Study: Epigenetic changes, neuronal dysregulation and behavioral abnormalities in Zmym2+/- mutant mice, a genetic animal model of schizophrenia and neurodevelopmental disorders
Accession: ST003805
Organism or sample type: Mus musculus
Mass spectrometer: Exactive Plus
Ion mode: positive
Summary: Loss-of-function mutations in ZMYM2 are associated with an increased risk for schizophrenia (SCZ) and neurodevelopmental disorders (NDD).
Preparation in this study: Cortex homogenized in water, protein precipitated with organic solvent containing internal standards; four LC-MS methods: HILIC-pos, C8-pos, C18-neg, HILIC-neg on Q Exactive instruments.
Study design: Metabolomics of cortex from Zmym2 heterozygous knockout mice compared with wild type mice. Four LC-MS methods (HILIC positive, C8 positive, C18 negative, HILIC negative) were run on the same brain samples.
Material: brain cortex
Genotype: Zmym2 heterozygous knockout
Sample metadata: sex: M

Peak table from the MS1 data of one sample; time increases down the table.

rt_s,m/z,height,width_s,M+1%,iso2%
582,437.363,7.9e4,4,-,-
582,331.340,7.8e4,2,-,-
582,388.255,7.8e4,5,-,-
582,800.654,7.0e5,4,49,-
582,779.577,5.8e5,5,-,-
582,888.646,4.6e5,3,48,22
582,892.653,1.2e5,3,-,-
582,847.602,1.2e5,4,-,-
582,784.582,8.9e4,6,-,-
582,656.598,8.5e4,2,-,-
583,804.652,4.7e5,3,63,-
583,678.604,2.8e5,3,46,-
583,400.342,9.9e4,45,-,-
583,477.370,9.4e4,26,-,-
583,665.592,4.8e5,3,22,-
583,793.616,3.5e5,5,-,-
583,800.555,3.2e5,5,46,-
583,840.692,2.9e5,3,35,-
583,846.600,2.4e5,3,-,-
583,413.363,9.5e4,21,-,-
583,669.543,6.7e5,4,45,12
583,686.440,1.0e5,9,-,-
583,848.554,1.0e5,3,-,-
583,793.559,8.6e4,9,-,-
583,839.132,8.4e4,1,-,-
584,862.675,5.3e5,3,58,18
584,796.586,4.7e5,4,51,-
584,894.629,1.7e5,4,46,-
584,685.517,1.2e5,3,57,-
584,849.663,2.6e5,4,-,-
584,467.410,9.2e4,3,-,-
584,817.730,7.8e4,2,-,-
584,714.589,7.7e4,5,-,-
584,635.502,4.1e5,4,39,-
584,313.274,6.3e5,11,24,-
584,878.641,1.8e5,3,44,-
584,444.369,8.2e4,8,-,-
585,848.659,3.9e5,4,-,-
585,820.599,8.8e4,3,-,-
585,617.492,9.6e4,3,-,-
585,654.568,9.2e4,7,-,-
585,950.645,8.5e4,5,-,-
585,601.518,6.9e5,3,52,-
585,581.552,6.1e5,4,49,-
585,339.290,5.1e5,3,25,-
585,610.578,2.6e5,3,34,-
585,598.578,1.6e5,4,50,-
585,240.269,1.5e5,3,-,-
585,858.527,9.8e4,9,-,-
585,580.604,9.7e4,3,-,-
586,923.609,4.7e5,6,-,-
586,844.608,4.6e5,5,62,-
586,596.562,4.1e5,3,34,-
586,651.534,3.2e5,3,-,-
586,612.594,3.0e5,4,48,-
586,646.578,3.0e5,3,41,-
586,854.604,1.5e5,5,49,-
586,816.570,1.5e5,1,60,-
586,660.594,1.3e5,4,-,-
586,866.591,1.2e5,6,-,-
586,389.306,1.1e5,3,-,-
586,426.320,1.2e5,3,-,-
586,701.412,9.0e4,6,-,-
586,920.645,2.6e5,3,58,-
586,906.620,2.3e5,6,63,-
586,830.606,1.5e5,5,63,-
586,656.597,1.1e5,3,-,-
586,816.731,1.0e5,3,-,-
586,837.149,8.7e4,2,-,-
586,624.238,7.9e4,2,-,-
587,924.611,2.3e5,6,-,-
587,903.655,1.9e5,3,83,27
587,563.542,1.8e5,4,53,-
587,998.292,1.1e5,3,85,-
587,652.536,1.1e5,3,-,-
587,892.680,8.6e4,7,-,-
587,858.681,1.5e5,5,57,-
587,851.643,1.5e5,3,-,-
587,569.434,1.1e5,8,-,-
587,426.822,8.7e4,3,-,-
587,831.712,8.5e4,2,-,-
587,838.556,9.9e4,7,-,-
587,662.607,7.5e4,2,-,-
588,828.589,3.4e5,3,55,-
588,554.463,1.1e5,7,-,-
588,670.578,3.7e5,4,-,-
588,676.537,2.6e5,3,-,-
588,653.549,1.6e5,3,-,-
588,826.670,1.5e5,6,-,-
588,684.593,1.3e5,3,-,-
588,457.272,1.3e5,9,-,-
588,360.324,1.2e5,10,-,-
588,385.274,8.2e4,3,-,-
589,675.534,4.7e5,3,-,-
589,252.046,2.0e5,8,-,-
589,671.581,1.9e5,3,-,-
589,685.437,1.8e5,10,-,-
589,825.659,1.8e5,4,-,-
589,691.507,1.0e5,3,-,-
589,450.158,1.0e5,11,-,-
589,744.591,3.7e5,5,50,-
589,780.670,2.9e5,3,51,-
589,836.635,2.8e5,3,46,-
589,553.461,2.8e5,10,-,-
589,442.302,2.0e5,9,-,-
589,922.772,1.0e5,7,73,-
589,850.570,1.0e5,3,-,-
589,302.938,9.5e4,9,-,-
589,654.640,8.4e4,3,-,-
589,685.597,7.8e4,3,-,-
589,749.591,7.7e4,11,-,-
589,669.544,5.0e5,3,44,-
589,835.628,1.9e5,7,-,-
589,732.649,1.2e5,2,41,-
589,577.482,1.0e5,13,-,-
589,556.531,1.0e5,7,-,-
589,854.651,9.4e4,2,-,-
589,234.951,8.9e4,10,-,-
589,685.518,8.8e4,2,60,-
589,427.379,8.1e4,29,-,-
589,804.265,8.0e4,4,-,-
589,766.576,7.8e4,4,-,-
589,800.618,4.3e5,4,54,22
589,270.978,1.0e5,8,-,-
590,660.569,9.6e4,2,-,-
590,226.952,8.7e4,9,-,-
590,342.309,8.6e4,6,-,-
590,822.600,8.3e4,4,-,-
590,661.518,6.1e5,3,49,14
590,864.647,6.0e5,5,54,-
590,604.604,4.9e5,3,40,12
590,677.549,3.1e5,3,47,-
590,686.611,1.5e5,4,-,-
590,623.561,1.4e5,3,-,-
590,655.568,1.2e5,5,-,-
590,949.625,9.3e4,3,-,-
591,908.651,3.9e5,3,67,23
591,952.615,2.0e5,3,60,-
591,681.615,8.3e4,2,-,-
591,824.699,6.2e5,4,58,19
591,605.551,3.9e5,4,-,-
591,672.594,3.3e5,5,47,-
591,806.689,7.6e4,4,-,-
591,804.649,3.5e5,4,59,-
591,627.533,2.7e5,3,44,-
591,695.559,4.6e5,3,50,-
591,704.620,2.5e5,3,49,-
591,782.570,1.9e5,9,-,-
591,365.305,8.6e4,34,-,-
591,498.453,8.2e4,49,-,-
592,690.604,7.3e5,3,50,13
592,339.290,5.6e5,4,23,-
592,572.526,4.1e5,7,38,-
592,622.578,3.4e5,3,34,-
592,636.593,1.8e5,3,43,-
592,606.554,1.7e5,3,-,-
592,890.666,1.5e5,3,-,-
592,598.505,8.6e4,15,-,-
592,932.680,8.5e4,3,-,-
592,266.285,8.2e4,3,-,-
592,389.306,7.8e4,4,-,-
592,343.285,7.7e4,6,-,-
592,547.400,7.7e4,21,-,-
592,379.321,7.5e4,19,-,-
592,756.635,1.8e5,7,-,-
592,540.427,9.2e4,40,-,-
592,630.554,8.5e4,4,-,-
592,526.412,7.6e4,44,-,-
592,868.651,4.0e5,5,32,-
592,854.684,1.7e5,3,-,-
592,442.390,1.2e5,68,-,-
592,430.354,8.8e4,14,-,-
592,920.670,8.7e4,3,-,-
592,851.746,8.7e4,5,-,-
592,444.369,8.3e4,29,-,-
592,584.453,7.9e4,20,-,-
592,467.411,7.5e4,48,-,-
592,855.692,2.4e5,2,53,-
592,962.689,1.5e5,4,56,-
592,934.629,1.1e5,6,-,-
592,598.469,1.1e5,7,-,-
592,624.593,1.0e5,3,-,-
592,839.705,9.6e4,3,-,-
592,930.636,8.8e4,6,-,-
592,886.747,8.0e4,3,-,-
593,912.645,2.9e5,4,59,24
593,514.448,7.8e4,10,-,-
593,666.641,4.8e5,4,49,14
593,918.663,4.3e5,4,-,-
593,646.578,3.6e5,3,39,-
593,660.594,1.7e5,3,40,-
593,607.567,1.6e5,4,-,-
593,629.552,1.5e5,6,-,-
593,361.274,1.5e5,3,-,-
593,638.609,1.4e5,3,-,-
593,926.662,1.3e5,4,-,-
593,612.485,8.4e4,32,-,-
593,272.259,8.2e4,245,-,-
593,432.886,8.0e4,15,-,-
593,472.401,8.0e4,23,-,-
